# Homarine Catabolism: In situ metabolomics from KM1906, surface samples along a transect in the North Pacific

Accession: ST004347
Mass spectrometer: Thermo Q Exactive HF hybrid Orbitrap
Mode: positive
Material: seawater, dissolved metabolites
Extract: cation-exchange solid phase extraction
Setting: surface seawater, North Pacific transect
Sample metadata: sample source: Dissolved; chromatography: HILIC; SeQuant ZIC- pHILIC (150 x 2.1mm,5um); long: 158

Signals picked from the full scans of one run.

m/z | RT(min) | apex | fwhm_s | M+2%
452.882 | 11.24 | 2.0e4 | 32 | -
318.896 | 11.24 | 2.0e4 | 25 | -
252.046 | 11.24 | 2.0e4 | 32 | -
304.900 | 11.24 | 1.9e4 | 23 | -
136.076 | 11.24 | 1.9e4 | 28 | -
133.061 | 11.24 | 1.8e4 | 60 | -
164.982 | 11.24 | 1.8e4 | 89 | -
574.853 | 11.24 | 1.7e4 | 49 | -
139.076 | 11.24 | 1.6e4 | 23 | -
476.815 | 11.24 | 1.5e4 | 5 | -
108.045 | 11.24 | 1.5e4 | 19 | -
291.069 | 11.26 | 1.6e4 | 8 | -
413.872 | 11.26 | 1.6e4 | 37 | -
120.066 | 11.26 | 1.5e4 | 19 | -
316.189 | 11.27 | 3.5e4 | 90 | -
238.986 | 11.27 | 2.0e4 | 69 | -
84.045 | 11.27 | 1.6e4 | 20 | -
198.149 | 11.27 | 1.6e4 | 17 | -
314.887 | 11.29 | 1.5e4 | 18 | -
130.050 | 11.30 | 2.7e4 | 22 | -
261.144 | 11.30 | 1.7e4 | 11 | -
360.324 | 11.30 | 1.6e4 | 39 | -
457.880 | 11.30 | 1.6e4 | 10 | -
242.223 | 11.30 | 1.5e4 | 12 | -
147.077 | 11.32 | 3.8e4 | 21 | -
329.280 | 11.32 | 1.6e4 | 27 | -
136.062 | 11.32 | 1.5e4 | 15 | -
202.144 | 11.32 | 1.5e4 | 16 | -
160.181 | 11.32 | 1.4e4 | 22 | -
294.877 | 11.33 | 1.7e4 | 83 | -
92.071 | 11.33 | 1.7e4 | 71 | -
105.034 | 11.35 | 1.9e4 | 102 | -
140.107 | 11.35 | 1.5e4 | 23 | -
161.129 | 11.37 | 2.5e4 | 69 | -
188.128 | 11.37 | 1.9e4 | 79 | -
185.117 | 11.37 | 1.9e4 | 17 | -
390.965 | 11.37 | 1.8e4 | 52 | -
89.060 | 11.37 | 1.5e4 | 36 | -
206.103 | 11.38 | 3.0e4 | 23 | -
140.126 | 11.38 | 1.4e4 | 17 | -
